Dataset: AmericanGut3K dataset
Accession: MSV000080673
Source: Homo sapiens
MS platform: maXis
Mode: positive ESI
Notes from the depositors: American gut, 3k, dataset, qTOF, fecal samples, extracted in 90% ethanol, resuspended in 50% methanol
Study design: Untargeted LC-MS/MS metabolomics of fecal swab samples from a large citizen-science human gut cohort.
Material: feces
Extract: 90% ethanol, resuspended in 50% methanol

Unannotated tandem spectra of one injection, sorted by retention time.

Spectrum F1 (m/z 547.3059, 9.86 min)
479.3246	999
547.3098	418
480.3261	300
311.1330	139
545.3749	78
544.3951	75
163.0043	61
502.9962	61
124.9362	59
208.8883	59
378.8861	55
313.0068	54
482.3239	50
209.0929	46
302.2112	46
486.2016	46
213.0216	45
239.1484	45
483.3349	43
503.1508	43
485.0642	41
158.9673	39

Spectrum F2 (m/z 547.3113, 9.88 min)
479.3244	999
480.3259	339
547.3066	165
545.3814	101
545.3143	67
479.0111	60
311.1363	59
544.3967	53
233.0246	51
235.0542	47
402.1553	47
87.0453	42
184.9793	42
124.9378	41
423.4031	41
479.2660	39
433.9734	38
526.3242	38
311.1106	37
380.1631	37
110.0702	35
211.0897	35

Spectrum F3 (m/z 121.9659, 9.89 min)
121.9656	999
83.0586	27
103.9523	16

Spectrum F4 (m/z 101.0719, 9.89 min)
101.0705	999
100.1003	36
100.1127	34
100.0756	24

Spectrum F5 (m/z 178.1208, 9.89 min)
178.1229	999
119.0529	133
136.0853	65
91.0534	45
92.0601	40

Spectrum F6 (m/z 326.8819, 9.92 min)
90.9762	999
158.9621	247
100.0832	72
226.1638	70
261.1315	67
306.9981	67
175.1069	65
178.0914	62
239.9848	60
308.0687	60
191.9007	57
283.1503	55
208.0295	52
258.1823	52
284.2545	52
311.1991	52
123.1190	50

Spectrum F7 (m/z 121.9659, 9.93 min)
121.9668	999
108.9428	57
103.9591	47

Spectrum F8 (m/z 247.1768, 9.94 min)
124.0857	999
125.0874	152
189.1156	93
148.0892	70
201.1170	63
206.1385	55
160.0782	53
165.1150	51
124.0310	36

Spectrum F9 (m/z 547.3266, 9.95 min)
479.3224	999
545.3675	153
480.3281	123
311.1269	89
544.3847	71
545.4216	60
190.0206	52
371.2664	50
337.0320	48
318.9979	45
413.2013	44
446.9735	43
107.9598	39
312.0835	38
347.0587	38
479.2538	36
227.1342	33
212.0481	31
300.1743	31
389.2545	31
376.9386	29
228.1277	28

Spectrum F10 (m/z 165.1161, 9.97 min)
124.0874	999
165.1136	703
123.0906	92
148.0900	71
84.0488	66
135.0811	55
125.0738	49
83.0594	47
137.1067	42
121.0413	27
126.1573	27

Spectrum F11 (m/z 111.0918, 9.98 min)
111.0914	999
110.0700	317
111.0498	78
111.0702	60

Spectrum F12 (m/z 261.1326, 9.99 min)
261.1302	999
126.0274	153
90.9733	115
179.1123	74
243.1278	72
202.1306	65
188.9818	63
200.9969	61
220.9769	59
244.1182	59
107.9666	56
209.9065	56
177.0018	50
220.0335	45

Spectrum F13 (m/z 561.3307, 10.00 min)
561.3251	999
559.3815	968
559.5111	650
90.9779	191
515.3197	155
226.9508	131
557.4088	115
126.0651	112
479.3263	112
287.0312	96
493.2295	81
394.9019	79
559.7931	79
163.0921	76
559.2719	76
125.0479	74
486.8520	74
354.8963	69
204.1813	67
140.0722	65
457.2658	65
203.1758	62

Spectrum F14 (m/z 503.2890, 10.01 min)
503.2871	999
457.2746	186
501.3355	175
170.0372	154
437.1829	118
226.9538	92
458.2778	83
80.9478	81
197.9895	81
219.0952	75
336.9871	75
140.0457	73
332.9798	73
415.9198	73
147.0141	70
135.0845	67
368.9634	67
460.9911	67
147.1154	65
162.9944	62
367.0674	62
399.2340	62

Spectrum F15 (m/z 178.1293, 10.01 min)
119.0467	999
120.0865	388
94.0634	258
135.1084	146

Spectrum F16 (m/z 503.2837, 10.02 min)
503.2771	999
501.3463	173
500.3436	133
162.9983	103
368.9889	85
399.2302	85
352.3038	77
206.9019	75
305.0185	66
437.0164	62
445.2997	62
216.9233	60
338.9822	56
337.1030	54
336.9801	52
311.1286	48
158.9604	46
171.0296	46
463.0166	46
437.1702	44
437.2325	44
322.9037	42

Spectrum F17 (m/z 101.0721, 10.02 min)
101.0709	999
100.8141	32
100.1119	24

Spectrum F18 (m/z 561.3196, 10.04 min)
561.3213	999
559.3795	952
559.5168	537
158.9629	171
282.2842	111
559.2737	104
495.3059	84
559.8107	82
148.0067	79
125.0694	74
126.0636	74
469.3409	74
454.7047	69
457.2594	67
518.0153	67
248.1239	64
497.0233	64
559.1264	64
558.4413	62
559.0359	62
184.8955	59
226.0000	59

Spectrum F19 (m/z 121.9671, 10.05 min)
121.9650	999
122.0941	104
122.0742	67

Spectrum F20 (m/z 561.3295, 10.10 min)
559.3833	999
559.5195	975
561.3230	827
124.0883	183
515.3223	142
310.3024	118
226.9569	110
519.2432	110
559.1398	101
192.9484	99
126.0721	93
175.1380	93
526.2763	93
185.1337	90
469.3107	85
516.3190	85
190.0156	82
156.9882	79
215.1329	79
259.1285	79
310.2392	79
168.0360	77

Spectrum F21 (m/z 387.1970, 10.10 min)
387.2016	999
385.2617	337
341.1964	144
385.3116	107
82.9446	82
140.0682	82
339.8936	79
218.9206	69
256.2677	69
320.8601	69
302.0816	64
339.0226	64
202.8976	55
217.0368	52
216.1386	45
342.1962	45

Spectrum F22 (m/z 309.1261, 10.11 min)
309.1300	999
172.0354	132
307.1842	122
307.1640	109
152.0050	103
190.9016	100
125.0680	96
90.9677	90
268.3100	90
151.0110	87
234.0918	80
167.1805	77
307.2245	77
181.0819	71
109.0993	67
167.1033	64
167.1444	61
249.2558	58

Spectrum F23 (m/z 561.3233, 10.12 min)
559.3848	999
561.3209	658
559.5157	500
515.3129	157
158.9623	143
124.0863	113
90.9774	111
237.1047	106
226.9488	99
310.3159	99
216.0554	95
282.2762	90
516.3162	85
475.5497	78
379.2498	76
167.0640	69
558.4173	69
153.1083	67
277.2132	65
101.0687	60
199.1499	60
330.8391	60

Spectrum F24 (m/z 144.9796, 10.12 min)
121.9655	999
144.9823	247
131.9609	109
123.9635	38
103.9595	17

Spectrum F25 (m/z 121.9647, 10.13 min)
121.9662	999
80.0543	41
106.0629	25

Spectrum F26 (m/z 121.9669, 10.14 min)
121.9658	999
95.0581	18

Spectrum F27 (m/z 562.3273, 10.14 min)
559.3821	999
559.5197	572
560.5263	370
560.3794	320
282.2789	195
515.3199	144
226.9532	110
310.3087	101
541.3458	91
527.2615	89
185.0648	79
355.9454	79
516.8938	79
353.2224	77
256.9602	74
126.0639	72
559.5868	72
311.3124	67
327.2919	65
507.2086	65
492.9044	62
90.9758	60

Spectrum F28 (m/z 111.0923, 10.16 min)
111.0927	999
110.0700	446
111.0734	204
110.0492	104

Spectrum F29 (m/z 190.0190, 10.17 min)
104.0089	999
87.9773	438
147.0112	150
130.0229	106
122.0154	103
125.0323	88
148.0824	82
146.0807	79
173.1083	62
190.0190	62
104.0319	50
122.0691	50
103.9454	47

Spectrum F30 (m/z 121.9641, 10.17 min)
121.9655	999
122.0976	168
121.0748	58
122.0689	37

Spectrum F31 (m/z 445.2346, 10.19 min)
443.3294	999
399.2428	454
441.3869	146
375.2039	137
376.9524	129
238.9639	120
249.0320	120
107.9651	116
274.9511	116
124.0202	111
341.1941	111
324.2339	99
342.2060	99
360.9935	99
233.0316	86
341.1514	86
443.2543	77
141.9803	73
274.9185	73
375.9839	73
382.9624	73
400.2294	73

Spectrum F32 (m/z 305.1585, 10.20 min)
305.1580	999
190.0186	218
303.1404	132
91.0541	130
213.2411	112
212.2387	108
303.3017	75
189.0514	66
105.0108	60
287.0545	60
104.0113	49
168.0292	49
178.0972	49
282.0351	49
191.0304	46
80.9466	44
168.9896	44
258.0141	44
258.8291	44
286.9907	44
192.0937	42
151.0128	40

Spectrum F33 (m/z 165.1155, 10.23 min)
124.0878	999
165.1142	623
148.0873	142
147.0929	81
84.0437	71
121.0873	69
95.0836	66
109.0746	64
125.0828	61
149.0691	61
105.0384	42
120.9994	42

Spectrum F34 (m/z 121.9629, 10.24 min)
121.9658	999
82.0616	36
85.0770	24
103.9545	22
98.9483	16

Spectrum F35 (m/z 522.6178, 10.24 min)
479.3277	999
520.5763	503
226.9576	391
480.3253	345
298.9701	245
311.1358	216
288.9291	205
462.2735	205
510.6708	199
87.0416	187
120.9880	181
147.0126	175
184.8847	175
299.3059	169
80.9515	158
186.9907	158
282.9781	158
401.2047	158
124.9334	146
203.1824	146
451.9560	146
461.0730	146

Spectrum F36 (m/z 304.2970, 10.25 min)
304.2973	999
212.2359	395
190.0202	311
147.0143	264
151.0120	185
140.0683	134
191.0141	122
106.0835	118
282.9555	118
302.1700	109
168.0386	101
238.9599	101
302.3071	101
90.9771	97
104.0068	84
169.0293	84

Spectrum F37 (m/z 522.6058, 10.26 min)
522.5989	999
479.3343	121
520.5726	54
216.9242	50
480.3376	46
386.9747	35
218.9217	33
311.1336	33
226.9544	30
216.1773	27
454.9887	27
483.2970	25
354.9730	23
481.2208	21
158.9608	21
465.2387	21
226.9747	20
270.3088	20
242.2116	19
479.2716	19
230.9893	18
290.1682	18

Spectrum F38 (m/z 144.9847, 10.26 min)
121.9657	999
144.9817	234
131.9617	121
123.9628	18
103.9568	16
122.9684	13

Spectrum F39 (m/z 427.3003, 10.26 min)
427.3037	999
425.0077	95
90.9744	78
225.0789	67
216.0287	60
316.9936	58
388.9812	55
244.9378	53
357.1902	53
208.8901	51
270.9796	51
294.0945	51
425.2797	51
213.9245	47
240.9855	47
282.0603	47
336.3282	47
343.1647	47
423.1370	47
104.9991	44
285.2242	44
358.9418	44

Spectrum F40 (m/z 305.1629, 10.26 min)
305.1619	999
91.0546	205
303.1374	162
168.0367	147
257.9987	125
147.0169	113
87.9769	101
113.0615	92
303.2557	82
90.9779	67
223.0917	64
155.9648	58
219.1107	58
214.9958	55
212.2396	52
247.0029	49

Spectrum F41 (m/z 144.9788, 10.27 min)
121.9659	999
144.9818	352
131.9614	126
122.9678	26
123.9632	22

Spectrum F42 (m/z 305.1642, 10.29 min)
168.0376	999
190.0196	839
303.1497	599
91.0538	569
170.0299	569
151.0109	419
258.0067	409
184.9770	379
213.2447	350
104.0085	240
215.0007	230
80.9469	220
87.9736	210
113.0551	170

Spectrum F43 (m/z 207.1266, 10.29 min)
125.0727	999
165.1162	927
148.0831	492
140.9753	391
149.0717	362
95.0593	348
109.0749	319
162.1031	319
124.0879	275

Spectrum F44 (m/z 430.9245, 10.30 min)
226.9524	999
429.2746	513
429.3364	274
428.2990	248
158.9630	170
90.9772	153
170.1972	153
104.0097	121
428.2312	118
293.1863	108
325.9960	108
326.1278	108
168.0359	101
360.9469	101
151.0082	98
364.9763	98
202.9423	88
415.1961	88
176.0705	85
267.1644	85
287.0053	82
361.2177	82

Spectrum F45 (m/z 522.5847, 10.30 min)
479.3327	999
216.9224	296
480.3179	196
478.9930	192
233.0318	160
82.9455	151
288.0060	146
318.9880	146
226.9605	141
406.0952	141
300.9069	137
519.3651	137
439.8075	132
126.0254	128
179.1408	128
184.8834	128
87.0460	123
148.9334	123
168.0385	119
357.1420	119
480.3484	114
80.9493	109

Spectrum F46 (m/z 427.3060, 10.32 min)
427.3059	999
226.9548	160
90.9779	117
298.9495	91
424.3407	62
190.0241	59
348.9890	59
366.9697	57
117.0289	53
221.0362	50
361.0378	50
188.9246	46
311.2944	46
322.9643	46
370.2075	46
190.8985	43
363.2288	41
382.0283	39

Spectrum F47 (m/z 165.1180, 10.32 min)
124.0865	999
125.0708	187
148.0840	128
83.0623	113
123.0818	68
124.0522	59
147.0925	47

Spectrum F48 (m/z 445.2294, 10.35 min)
443.2981	999
443.3373	890
170.9611	256
399.2365	246
175.0340	161
401.9684	137
402.0005	133
90.9763	123
298.8988	114
250.0642	109
251.9854	109
442.3783	109
177.0488	104
306.9195	104
307.2698	104
443.0891	104
308.9406	95
381.1513	95
404.0117	95
208.0310	90
241.8038	90
319.1859	85

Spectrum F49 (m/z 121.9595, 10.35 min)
103.9523	999
82.8736	740
80.0495	479
82.0639	479

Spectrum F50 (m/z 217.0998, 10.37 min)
80.9472	999
215.2610	330
90.9762	270
150.0102	270
215.0948	210
177.1405	200
82.9438	170

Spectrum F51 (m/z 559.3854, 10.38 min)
559.3842	999
557.5392	151
556.9959	148
158.9652	128
557.3549	128
327.0118	126
442.6670	103
191.0224	89
319.1838	84
354.9724	81
170.0348	75
229.1999	75
322.0359	75
515.2823	75
192.9331	73
553.3300	73
124.0846	70
126.0666	70
450.9906	70
125.0664	67
330.3897	67
362.1930	67

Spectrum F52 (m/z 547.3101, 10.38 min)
479.3219	999
480.3280	437
545.3684	313
547.3027	254
430.9928	141
198.9604	107
271.1634	107
140.0724	104
400.9953	102
78.9869	96
124.9401	96
414.9813	90
163.0739	87
407.8401	87
545.4083	87
164.0017	85
118.0861	82
267.1638	79
288.0799	76
144.0770	73
198.0176	73
260.9501	73

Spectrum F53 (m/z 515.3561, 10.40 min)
515.3524	999
511.4785	92
163.0005	87
475.0197	87
254.9855	80
513.3386	80
201.8638	72
226.9510	70
512.5009	70
371.2600	65
411.9204	62
513.4224	60
355.2109	57
371.7874	57
215.1645	55
368.9800	55
381.0550	55
513.1008	55
513.3021	55
383.6525	50
457.2467	50
167.0155	45

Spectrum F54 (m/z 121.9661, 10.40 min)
121.9656	999
122.0947	29
121.0794	12
122.1580	10

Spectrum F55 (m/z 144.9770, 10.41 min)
121.9658	999
131.9611	110
122.9689	24
123.9620	21

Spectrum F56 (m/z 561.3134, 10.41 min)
559.3831	999
561.3196	759
559.5195	604
515.3223	186
516.3236	116
559.4408	116
522.1803	105
310.3189	88
557.5363	81
441.2143	72
516.3566	67
522.9974	67
557.7360	65
218.9236	63
326.8818	63
525.0504	63
543.1643	63
448.1176	60
555.7376	58
185.1233	56
226.9566	56
263.0525	56

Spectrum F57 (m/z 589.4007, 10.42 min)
587.5444	999
133.0009	141
587.3915	112
315.1938	98
522.2950	93
587.0437	85
305.1478	80
350.9703	74
354.9056	72
398.8361	66
558.0126	66
90.9781	64
218.9118	61
251.1398	61
286.9860	58
81.0303	56
284.1530	56
328.1805	56
351.9940	56
216.9199	53
228.2041	53
310.3163	53

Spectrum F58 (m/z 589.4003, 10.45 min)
587.5441	999
587.4107	119
284.9250	97
294.9558	91
520.1832	86
587.3159	82
266.8517	80
446.0837	77
273.9751	75
288.9478	75
453.8610	73
509.3571	71
214.1540	64
80.9508	62
227.9613	62
317.9886	62
215.1640	57
317.2048	57
557.9720	57
476.0075	55
233.0224	53
420.8906	53

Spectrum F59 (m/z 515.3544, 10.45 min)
515.3555	999
512.4995	246
283.2651	122
381.2303	113
254.9788	93
305.9478	88
364.3308	79
478.4596	79
233.0284	76
284.2674	76
257.2707	68
276.9573	68
314.8248	65
361.1839	65
381.1683	65
430.3738	65
444.8839	65
470.3161	65
226.9549	59
243.9362	59
508.3762	59
512.4315	59

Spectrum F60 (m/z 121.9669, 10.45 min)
121.9650	999
83.0618	16
